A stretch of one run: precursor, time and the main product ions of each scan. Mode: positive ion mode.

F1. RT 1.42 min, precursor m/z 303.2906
mass=95.0846;height=109
mass=105.0725;height=64
mass=117.0931;height=67
mass=123.1202;height=67
mass=137.0586;height=103
mass=163.0472;height=73
mass=175.1553;height=70
mass=177.1678;height=67
mass=183.0277;height=78
mass=187.1697;height=106
mass=285.0561;height=70
mass=285.2778;height=999
mass=286.2802;height=215
mass=303.2910;height=310

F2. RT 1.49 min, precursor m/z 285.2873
mass=103.0738;height=712
mass=111.0816;height=509
mass=111.1139;height=462
mass=131.1047;height=462
mass=135.1159;height=657
mass=139.1105;height=657
mass=153.1210;height=481
mass=167.1431;height=490
mass=181.1579;height=583
mass=215.1993;height=999
mass=229.2128;height=444
mass=243.2292;height=666
mass=247.2381;height=518
mass=265.2526;height=592

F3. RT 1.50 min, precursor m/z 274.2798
mass=89.0556;height=59
mass=111.1180;height=71
mass=117.0911;height=110
mass=131.1034;height=56
mass=171.1733;height=68
mass=187.1752;height=80
mass=188.1765;height=59
mass=201.1906;height=56
mass=219.2049;height=59
mass=226.2277;height=65
mass=228.1727;height=56
mass=236.9436;height=56
mass=257.2462;height=999
mass=258.2446;height=116

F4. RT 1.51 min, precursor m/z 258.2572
mass=95.0846;height=368
mass=101.0574;height=311
mass=103.0745;height=999
mass=117.0901;height=564
mass=131.1056;height=483
mass=135.1170;height=712
mass=139.1088;height=315
mass=145.1201;height=397
mass=153.1259;height=311
mass=167.1432;height=378
mass=173.1521;height=564
mass=187.1687;height=411
mass=201.1841;height=315
mass=219.2080;height=602

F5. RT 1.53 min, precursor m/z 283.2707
mass=103.0734;height=999
mass=107.0849;height=369
mass=111.1146;height=362
mass=117.0920;height=389
mass=125.0955;height=657
mass=131.1041;height=570
mass=153.1283;height=362
mass=163.1467;height=436
mass=167.1405;height=510
mass=187.1664;height=422
mass=201.1836;height=496
mass=215.1991;height=751
mass=247.2384;height=791
mass=265.2504;height=718

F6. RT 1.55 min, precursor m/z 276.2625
mass=103.0726;height=54
mass=107.0874;height=79
mass=115.0717;height=52
mass=123.1157;height=60
mass=131.1080;height=57
mass=139.1116;height=122
mass=153.1243;height=92
mass=159.1384;height=60
mass=185.1559;height=57
mass=205.1751;height=54
mass=237.2208;height=57
mass=257.2468;height=999
mass=258.2477;height=185
mass=259.2504;height=60

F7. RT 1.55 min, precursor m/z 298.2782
mass=95.0851;height=52
mass=103.0734;height=45
mass=109.1003;height=44
mass=123.1163;height=81
mass=137.1310;height=39
mass=239.2368;height=107
mass=257.2455;height=999
mass=258.2495;height=185
mass=275.2564;height=320
mass=276.2599;height=41

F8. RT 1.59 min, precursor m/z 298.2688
mass=97.0637;height=36
mass=103.0745;height=45
mass=109.0996;height=36
mass=123.1147;height=46
mass=125.0963;height=43
mass=145.1232;height=48
mass=151.1453;height=39
mass=187.1691;height=54
mass=201.1849;height=55
mass=239.2369;height=121
mass=257.2457;height=999
mass=258.2484;height=249
mass=275.2558;height=326
mass=276.2608;height=82

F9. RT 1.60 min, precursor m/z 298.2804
mass=111.1161;height=50
mass=153.1249;height=34
mass=239.2357;height=114
mass=240.2431;height=33
mass=257.2461;height=999
mass=258.2494;height=136
mass=275.2566;height=264
mass=276.2578;height=66

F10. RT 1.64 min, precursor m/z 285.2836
mass=95.0842;height=549
mass=97.0995;height=489
mass=103.0749;height=885
mass=109.1001;height=470
mass=111.0800;height=727
mass=117.0915;height=870
mass=135.1160;height=420
mass=139.1091;height=420
mass=153.1242;height=509
mass=163.1473;height=509
mass=187.1674;height=999
mass=191.1759;height=569
mass=215.2008;height=757
mass=229.2159;height=470

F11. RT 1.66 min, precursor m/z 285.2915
mass=101.0604;height=537
mass=103.0741;height=999
mass=109.0984;height=696
mass=117.0902;height=719
mass=125.0955;height=462
mass=131.1063;height=445
mass=135.1168;height=502
mass=153.1259;height=491
mass=163.1480;height=416
mass=187.1672;height=965
mass=195.1711;height=548
mass=201.1833;height=479
mass=215.1987;height=468
mass=229.2146;height=759

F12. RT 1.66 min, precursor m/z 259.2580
mass=97.0983;height=162
mass=103.0756;height=279
mass=111.1146;height=117
mass=115.0730;height=127
mass=117.0871;height=127
mass=135.1143;height=193
mass=139.1114;height=130
mass=145.1196;height=120
mass=149.1306;height=133
mass=153.1283;height=117
mass=173.1524;height=146
mass=219.2027;height=136
mass=237.2167;height=190
mass=257.2466;height=999

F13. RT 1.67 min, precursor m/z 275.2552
mass=95.0870;height=63
mass=131.1080;height=63
mass=159.9822;height=80
mass=160.1381;height=80
mass=173.1479;height=73
mass=179.1694;height=80
mass=181.1602;height=83
mass=213.9195;height=90
mass=217.0378;height=67
mass=255.2293;height=67
mass=257.2457;height=999
mass=258.2468;height=183
mass=259.2567;height=70
mass=275.2581;height=153

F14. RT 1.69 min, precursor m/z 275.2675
mass=97.1022;height=68
mass=103.0714;height=68
mass=115.0759;height=87
mass=131.1034;height=65
mass=149.1452;height=91
mass=159.1308;height=65
mass=187.1687;height=97
mass=197.1334;height=87
mass=217.0817;height=78
mass=233.2033;height=84
mass=257.2451;height=999
mass=258.2518;height=239
mass=260.2629;height=65
mass=273.1785;height=65

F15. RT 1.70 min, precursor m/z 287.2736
mass=97.1002;height=71
mass=103.0737;height=150
mass=107.0846;height=73
mass=117.0887;height=87
mass=131.1052;height=96
mass=145.1231;height=103
mass=149.1288;height=73
mass=159.1351;height=167
mass=173.1516;height=68
mass=201.1846;height=94
mass=215.1980;height=77
mass=220.1949;height=80
mass=247.2252;height=66
mass=285.2766;height=999

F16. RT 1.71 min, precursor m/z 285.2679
mass=103.0745;height=999
mass=111.0804;height=512
mass=117.0902;height=407
mass=121.0991;height=477
mass=139.1116;height=663
mass=159.1356;height=778
mass=163.1474;height=497
mass=167.1403;height=582
mass=177.1644;height=522
mass=187.1699;height=467
mass=201.1828;height=617
mass=215.1982;height=723
mass=229.2103;height=592
mass=265.2528;height=582

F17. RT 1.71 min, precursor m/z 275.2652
mass=89.0537;height=77
mass=103.0722;height=88
mass=107.0832;height=77
mass=139.1077;height=85
mass=147.0764;height=77
mass=167.1446;height=81
mass=170.9678;height=85
mass=183.9162;height=81
mass=205.0725;height=92
mass=217.0964;height=103
mass=219.2018;height=88
mass=257.2460;height=999
mass=258.2527;height=184
mass=273.1588;height=147

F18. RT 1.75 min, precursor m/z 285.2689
mass=103.0756;height=714
mass=115.0764;height=540
mass=117.0901;height=755
mass=125.0943;height=826
mass=135.1137;height=999
mass=145.1197;height=622
mass=173.1541;height=693
mass=187.1685;height=693
mass=195.1741;height=744
mass=229.2144;height=612
mass=243.2294;height=622
mass=265.2525;height=816
mass=267.2666;height=540
mass=283.2646;height=581

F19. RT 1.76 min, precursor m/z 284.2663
mass=103.0727;height=500
mass=104.0762;height=552
mass=117.0897;height=486
mass=129.0885;height=447
mass=139.1094;height=723
mass=149.1280;height=552
mass=153.1252;height=500
mass=173.1551;height=539
mass=177.1580;height=513
mass=201.1829;height=999
mass=215.1994;height=579
mass=243.2298;height=907
mass=247.2415;height=907
mass=265.2492;height=973

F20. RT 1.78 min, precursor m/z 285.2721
mass=103.0741;height=999
mass=111.1171;height=246
mass=117.0897;height=411
mass=131.1037;height=211
mass=139.1103;height=159
mass=149.1304;height=282
mass=153.1241;height=188
mass=173.1546;height=213
mass=177.1639;height=205
mass=191.1759;height=152
mass=201.1837;height=246
mass=202.1901;height=164
mass=215.1983;height=162
mass=247.2398;height=177

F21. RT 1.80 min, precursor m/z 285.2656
mass=103.0736;height=623
mass=117.0907;height=546
mass=121.0995;height=529
mass=123.1191;height=393
mass=131.1036;height=546
mass=163.1476;height=419
mass=167.1401;height=487
mass=181.1588;height=384
mass=187.1639;height=444
mass=215.1978;height=538
mass=229.2155;height=410
mass=247.2426;height=709
mass=265.2518;height=999
mass=283.2610;height=521

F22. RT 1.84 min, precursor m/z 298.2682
mass=103.0744;height=63
mass=109.1009;height=54
mass=117.0902;height=72
mass=123.1142;height=59
mass=125.1322;height=37
mass=177.0918;height=35
mass=219.2122;height=40
mass=237.2173;height=36
mass=239.2335;height=205
mass=240.2381;height=52
mass=257.2458;height=999
mass=258.2494;height=263
mass=275.2562;height=195
mass=276.2610;height=103

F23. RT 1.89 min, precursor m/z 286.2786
mass=95.0836;height=277
mass=103.0743;height=310
mass=117.0892;height=206
mass=125.0956;height=202
mass=135.1179;height=263
mass=139.1093;height=417
mass=153.1263;height=225
mass=159.1372;height=417
mass=177.1620;height=230
mass=187.1669;height=277
mass=201.1869;height=235
mass=229.2142;height=220
mass=230.2187;height=220
mass=286.2802;height=999

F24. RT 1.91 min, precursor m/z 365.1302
mass=95.0831;height=85
mass=121.0070;height=108
mass=124.0839;height=85
mass=156.9713;height=88
mass=185.0450;height=85
mass=197.0414;height=85
mass=239.1337;height=81
mass=266.2793;height=88
mass=285.2751;height=138
mass=303.2800;height=96
mass=308.2619;height=85
mass=345.2313;height=85
mass=347.0290;height=85
mass=365.1334;height=999

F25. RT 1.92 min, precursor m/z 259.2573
mass=103.0737;height=311
mass=104.0777;height=118
mass=109.0999;height=105
mass=117.0904;height=162
mass=121.0978;height=96
mass=131.1058;height=91
mass=139.1153;height=171
mass=153.1236;height=110
mass=163.1483;height=121
mass=173.1527;height=157
mass=187.1671;height=99
mass=215.2023;height=250
mass=219.2058;height=154
mass=257.2450;height=999

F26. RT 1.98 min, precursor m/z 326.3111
mass=109.0999;height=85
mass=123.1151;height=57
mass=137.1297;height=48
mass=151.1478;height=52
mass=187.1659;height=42
mass=201.1826;height=37
mass=215.1935;height=40
mass=229.2107;height=43
mass=267.2670;height=250
mass=285.2780;height=999
mass=286.2822;height=305
mass=287.2828;height=46
mass=303.2866;height=320
mass=304.2925;height=53

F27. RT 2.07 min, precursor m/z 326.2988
mass=97.0989;height=36
mass=103.0747;height=37
mass=109.0991;height=53
mass=123.1150;height=34
mass=137.1310;height=53
mass=167.1417;height=37
mass=195.1779;height=40
mass=201.1808;height=38
mass=267.2657;height=106
mass=268.2687;height=70
mass=285.2769;height=999
mass=286.2794;height=177
mass=287.2790;height=38
mass=303.2867;height=235

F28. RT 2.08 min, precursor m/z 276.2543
mass=96.0900;height=94
mass=103.0747;height=78
mass=113.0376;height=78
mass=121.0311;height=94
mass=145.1180;height=86
mass=151.0745;height=74
mass=219.0318;height=71
mass=219.2137;height=82
mass=221.1254;height=74
mass=235.1658;height=98
mass=257.1516;height=90
mass=257.2453;height=999
mass=258.0738;height=90
mass=259.2501;height=59

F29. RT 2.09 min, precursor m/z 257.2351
mass=103.0737;height=653
mass=117.0885;height=999
mass=125.0946;height=425
mass=135.1146;height=291
mass=139.1076;height=386
mass=153.1259;height=456
mass=159.1360;height=677
mass=167.1428;height=338
mass=173.1539;height=354
mass=187.1695;height=417
mass=201.1821;height=315
mass=215.2029;height=315
mass=219.2150;height=338
mass=233.2074;height=267

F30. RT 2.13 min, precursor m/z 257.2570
mass=95.0840;height=391
mass=101.0591;height=375
mass=103.0736;height=999
mass=117.0919;height=866
mass=121.1008;height=650
mass=125.0940;height=391
mass=139.1077;height=333
mass=159.1365;height=366
mass=177.1650;height=533
mass=187.1720;height=316
mass=191.1631;height=325
mass=201.1854;height=417
mass=213.9268;height=342
mass=216.2010;height=366

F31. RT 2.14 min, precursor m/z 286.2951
mass=101.0574;height=535
mass=103.0739;height=999
mass=109.0979;height=380
mass=117.0903;height=464
mass=121.1011;height=488
mass=135.1186;height=392
mass=139.1119;height=690
mass=149.1309;height=428
mass=177.1630;height=666
mass=215.1984;height=488
mass=223.2065;height=440
mass=243.2305;height=654
mass=257.2418;height=464
mass=265.2477;height=404

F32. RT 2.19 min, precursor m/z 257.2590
mass=103.0752;height=999
mass=111.0778;height=286
mass=117.0894;height=408
mass=121.1009;height=225
mass=139.1094;height=150
mass=145.1197;height=145
mass=149.1300;height=263
mass=159.1348;height=300
mass=167.1391;height=206
mass=187.1676;height=150
mass=201.1878;height=225
mass=215.1994;height=164
mass=219.2081;height=319
mass=221.2319;height=145

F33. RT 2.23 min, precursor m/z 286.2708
mass=95.0832;height=404
mass=103.0738;height=707
mass=111.0819;height=444
mass=117.0905;height=585
mass=135.1151;height=585
mass=143.1092;height=414
mass=149.1297;height=757
mass=153.1229;height=464
mass=163.1371;height=424
mass=173.1507;height=414
mass=181.1544;height=414
mass=187.1629;height=525
mass=201.1853;height=999
mass=215.1963;height=909

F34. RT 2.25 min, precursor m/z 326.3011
mass=97.1016;height=44
mass=103.0742;height=93
mass=109.0994;height=36
mass=137.1282;height=39
mass=154.1274;height=39
mass=201.1896;height=48
mass=249.2538;height=39
mass=267.2654;height=141
mass=283.2644;height=38
mass=285.2767;height=999
mass=286.2804;height=136
mass=287.2816;height=55
mass=303.2869;height=179
mass=304.2950;height=50

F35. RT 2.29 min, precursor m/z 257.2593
mass=103.0736;height=877
mass=133.0617;height=804
mass=137.1310;height=804
mass=139.1089;height=950
mass=145.1194;height=731
mass=149.1324;height=780
mass=153.1243;height=999
mass=159.1356;height=828
mass=163.0751;height=633
mass=173.1507;height=780
mass=177.0866;height=609
mass=187.1677;height=609
mass=239.1461;height=633
mass=241.0438;height=682

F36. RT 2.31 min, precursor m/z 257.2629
mass=93.0700;height=376
mass=101.0560;height=395
mass=103.0738;height=999
mass=107.0853;height=455
mass=109.0994;height=346
mass=117.0905;height=346
mass=139.1148;height=386
mass=145.1225;height=425
mass=153.1268;height=386
mass=159.1385;height=376
mass=181.1593;height=415
mass=187.1685;height=564
mass=215.1975;height=336
mass=219.2059;height=455

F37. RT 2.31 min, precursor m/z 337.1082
mass=111.1160;height=880
mass=117.0508;height=840
mass=151.0907;height=999
mass=171.1330;height=520
mass=230.1138;height=919
mass=259.0713;height=840
mass=281.0721;height=759
mass=292.1997;height=759
mass=320.0454;height=840
mass=321.0919;height=840

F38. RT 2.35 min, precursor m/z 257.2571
mass=101.0586;height=299
mass=103.0747;height=769
mass=109.0986;height=290
mass=111.0782;height=316
mass=115.0757;height=299
mass=117.0906;height=999
mass=121.0994;height=427
mass=125.0943;height=393
mass=135.1176;height=410
mass=139.1126;height=581
mass=145.1234;height=487
mass=159.1360;height=324
mass=181.1550;height=461
mass=215.1962;height=299

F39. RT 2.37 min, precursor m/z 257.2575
mass=97.0973;height=442
mass=103.0755;height=999
mass=109.0990;height=589
mass=111.0808;height=421
mass=117.0887;height=673
mass=121.0990;height=421
mass=131.1044;height=736
mass=149.1292;height=421
mass=153.1257;height=400
mass=167.1409;height=736
mass=173.1523;height=442
mass=187.1663;height=389
mass=201.1814;height=589
mass=237.2205;height=515

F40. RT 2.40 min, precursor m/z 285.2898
mass=103.0733;height=898
mass=117.0897;height=539
mass=125.1353;height=528
mass=135.1156;height=561
mass=149.1329;height=763
mass=153.1266;height=606
mass=173.1526;height=606
mass=187.1689;height=685
mass=201.1812;height=651
mass=243.2261;height=584
mass=247.2445;height=999
mass=265.2467;height=573
mass=266.2501;height=460
mass=283.1475;height=853

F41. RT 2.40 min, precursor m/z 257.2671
mass=103.0732;height=999
mass=109.1048;height=275
mass=115.0766;height=581
mass=127.1500;height=245
mass=131.1064;height=275
mass=137.0565;height=245
mass=145.1180;height=296
mass=173.1480;height=510
mass=219.2078;height=337
mass=221.1230;height=265
mass=225.1107;height=337
mass=228.1456;height=306
mass=255.1176;height=255
mass=255.2294;height=285

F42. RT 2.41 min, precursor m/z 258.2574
mass=97.0985;height=777
mass=103.0746;height=999
mass=107.0833;height=432
mass=111.0816;height=469
mass=115.0752;height=444
mass=117.0912;height=938
mass=125.0961;height=481
mass=139.1114;height=506
mass=149.1300;height=481
mass=153.1217;height=481
mass=159.1357;height=444
mass=201.1816;height=494
mass=219.2095;height=506
mass=237.2208;height=740

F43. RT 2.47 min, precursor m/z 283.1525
mass=103.0744;height=510
mass=111.0804;height=430
mass=125.0936;height=270
mass=131.1081;height=280
mass=139.1114;height=449
mass=159.1361;height=500
mass=173.1565;height=489
mass=181.1550;height=360
mass=201.1862;height=430
mass=243.2218;height=270
mass=247.2422;height=310
mass=265.1427;height=500
mass=265.2539;height=390
mass=281.1367;height=999

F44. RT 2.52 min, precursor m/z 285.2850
mass=97.0984;height=237
mass=103.0741;height=251
mass=111.1160;height=286
mass=121.0995;height=237
mass=131.1040;height=251
mass=133.1046;height=237
mass=139.1105;height=517
mass=145.1181;height=265
mass=159.1366;height=335
mass=187.1669;height=251
mass=191.1737;height=237
mass=243.2267;height=251
mass=265.1398;height=377
mass=283.1486;height=999

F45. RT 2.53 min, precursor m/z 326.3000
mass=97.0592;height=48
mass=107.0477;height=67
mass=123.1168;height=89
mass=145.1229;height=48
mass=149.0968;height=57
mass=151.1447;height=46
mass=159.1435;height=46
mass=177.1554;height=48
mass=267.2653;height=295
mass=268.2708;height=109
mass=285.2775;height=999
mass=286.2813;height=222
mass=303.2877;height=230
mass=304.2881;height=54

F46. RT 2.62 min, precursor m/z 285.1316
mass=103.0740;height=465
mass=111.0825;height=500
mass=125.0930;height=500
mass=139.1100;height=441
mass=149.1292;height=569
mass=163.1517;height=546
mass=167.1406;height=430
mass=173.1541;height=453
mass=215.1966;height=534
mass=229.0867;height=453
mass=243.2301;height=407
mass=254.0826;height=395
mass=283.1488;height=999
mass=285.1293;height=964

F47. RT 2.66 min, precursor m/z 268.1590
mass=108.0566;height=179
mass=128.0581;height=248
mass=142.0728;height=200
mass=149.0895;height=317
mass=174.0597;height=165
mass=175.0816;height=193
mass=175.1105;height=165
mass=204.0704;height=165
mass=229.2152;height=248
mass=249.1092;height=999
mass=249.1472;height=193
mass=250.1151;height=324
mass=266.1541;height=214
mass=268.1569;height=489

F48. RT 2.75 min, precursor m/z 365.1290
mass=108.0566;height=86
mass=135.0760;height=86
mass=138.0966;height=86
mass=157.0512;height=86
mass=189.0668;height=86
mass=211.0577;height=86
mass=223.0365;height=94
mass=224.1067;height=94
mass=243.1026;height=137
mass=285.2676;height=90
mass=287.0131;height=86
mass=333.1377;height=86
mass=363.1835;height=117
mass=365.1336;height=999

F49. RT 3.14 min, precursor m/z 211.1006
mass=93.0719;height=65
mass=105.0334;height=520
mass=106.0345;height=104
mass=127.0769;height=75
mass=135.0768;height=68
mass=137.0552;height=75
mass=149.0590;height=999
mass=150.0632;height=156
mass=153.0850;height=68
mass=173.1507;height=72
mass=178.9886;height=65
mass=184.1213;height=65
mass=195.9489;height=72
mass=209.0792;height=72

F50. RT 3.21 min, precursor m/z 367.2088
mass=141.1128;height=72
mass=201.1935;height=79
mass=207.1020;height=97
mass=239.1369;height=168
mass=250.1508;height=72
mass=251.1268;height=122
mass=252.1247;height=72
mass=271.1976;height=75
mass=277.1396;height=75
mass=342.1759;height=79
mass=350.1997;height=82
mass=365.1334;height=999
mass=365.1945;height=190
mass=367.2051;height=512

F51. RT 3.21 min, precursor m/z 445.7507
mass=102.0920;height=87
mass=133.0886;height=96
mass=217.1024;height=80
mass=233.0774;height=999
mass=234.0793;height=337
mass=235.0834;height=222
mass=419.2255;height=84
mass=423.1685;height=100
mass=427.2529;height=116
mass=434.7536;height=119
mass=437.2401;height=238
mass=438.2506;height=87
mass=443.2788;height=141
mass=445.7470;height=199

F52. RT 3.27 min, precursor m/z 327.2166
mass=97.1022;height=91
mass=109.0998;height=126
mass=125.1292;height=87
mass=135.1189;height=87
mass=147.0452;height=105
mass=188.0756;height=101
mass=195.1010;height=94
mass=267.2668;height=328
mass=268.2721;height=140
mass=285.2781;height=999
mass=286.2825;height=426
mass=303.2878;height=318
mass=307.1929;height=140
mass=325.1942;height=251

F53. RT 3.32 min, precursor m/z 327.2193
mass=109.0951;height=89
mass=123.1179;height=111
mass=133.0663;height=60
mass=157.1009;height=65
mass=249.2562;height=118
mass=250.1349;height=82
mass=259.1736;height=63
mass=267.2685;height=166
mass=280.1528;height=65
mass=285.2768;height=999
mass=286.2809;height=354
mass=287.2820;height=75
mass=303.2876;height=354
mass=304.2881;height=84

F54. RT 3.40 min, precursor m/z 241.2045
mass=97.1003;height=61
mass=103.0747;height=47
mass=109.0990;height=101
mass=123.1151;height=67
mass=164.1203;height=47
mass=187.1470;height=51
mass=192.0709;height=57
mass=202.0687;height=55
mass=219.0843;height=51
mass=225.1423;height=47
mass=227.0329;height=51
mass=239.1231;height=91
mass=239.2330;height=75
mass=241.2028;height=999

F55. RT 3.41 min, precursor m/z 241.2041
mass=95.0835;height=37
mass=109.1015;height=70
mass=121.0946;height=38
mass=123.1180;height=70
mass=143.1078;height=51
mass=149.1016;height=29
mass=163.1126;height=46
mass=181.1202;height=29
mass=189.1269;height=27
mass=201.1833;height=27
mass=217.0760;height=27
mass=237.0722;height=32
mass=239.2372;height=113
mass=241.2019;height=999

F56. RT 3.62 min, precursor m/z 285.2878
mass=99.0812;height=351
mass=103.0724;height=459
mass=109.1006;height=796
mass=121.0618;height=607
mass=125.1359;height=324
mass=139.1119;height=432
mass=149.1273;height=378
mass=151.1465;height=405
mass=171.0771;height=337
mass=173.1475;height=445
mass=188.0702;height=445
mass=201.1843;height=999
mass=215.1986;height=581
mass=257.0432;height=351

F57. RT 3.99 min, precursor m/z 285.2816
mass=95.0831;height=393
mass=97.0633;height=426
mass=103.0769;height=557
mass=105.0317;height=442
mass=107.0832;height=557
mass=115.0738;height=573
mass=117.0926;height=442
mass=121.1011;height=573
mass=135.1160;height=999
mass=142.1112;height=475
mass=163.1462;height=442
mass=202.1901;height=459
mass=215.2063;height=606
mass=229.2170;height=409

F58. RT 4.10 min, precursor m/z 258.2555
mass=95.0812;height=299
mass=103.0771;height=280
mass=105.0328;height=336
mass=105.0704;height=224
mass=117.0898;height=355
mass=149.1291;height=327
mass=153.1342;height=271
mass=163.0724;height=999
mass=167.1446;height=234
mass=173.1488;height=234
mass=201.1821;height=336
mass=212.1996;height=234
mass=215.1936;height=234
mass=239.1399;height=224

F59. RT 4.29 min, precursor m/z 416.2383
mass=141.1719;height=290
mass=171.0986;height=534
mass=186.1149;height=290
mass=191.0676;height=279
mass=227.1270;height=999
mass=228.1290;height=349
mass=248.1799;height=302
mass=263.0804;height=302
mass=381.2198;height=395
mass=382.2377;height=279
mass=383.2190;height=279
mass=397.2463;height=372
mass=413.2601;height=430
mass=416.2353;height=813

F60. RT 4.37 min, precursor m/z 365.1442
mass=105.0704;height=799
mass=127.1074;height=879
mass=166.0438;height=759
mass=211.1992;height=999
mass=217.1961;height=759
mass=243.1008;height=879
mass=249.1895;height=959
mass=263.1610;height=759
mass=279.1921;height=759
mass=320.1842;height=879
mass=329.2027;height=839
mass=329.2517;height=919
mass=333.0505;height=799
mass=359.2534;height=799

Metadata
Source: Homo sapiens
MS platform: maXis
Preparation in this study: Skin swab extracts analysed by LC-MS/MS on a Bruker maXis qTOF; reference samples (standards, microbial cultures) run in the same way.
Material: skin swab
Project: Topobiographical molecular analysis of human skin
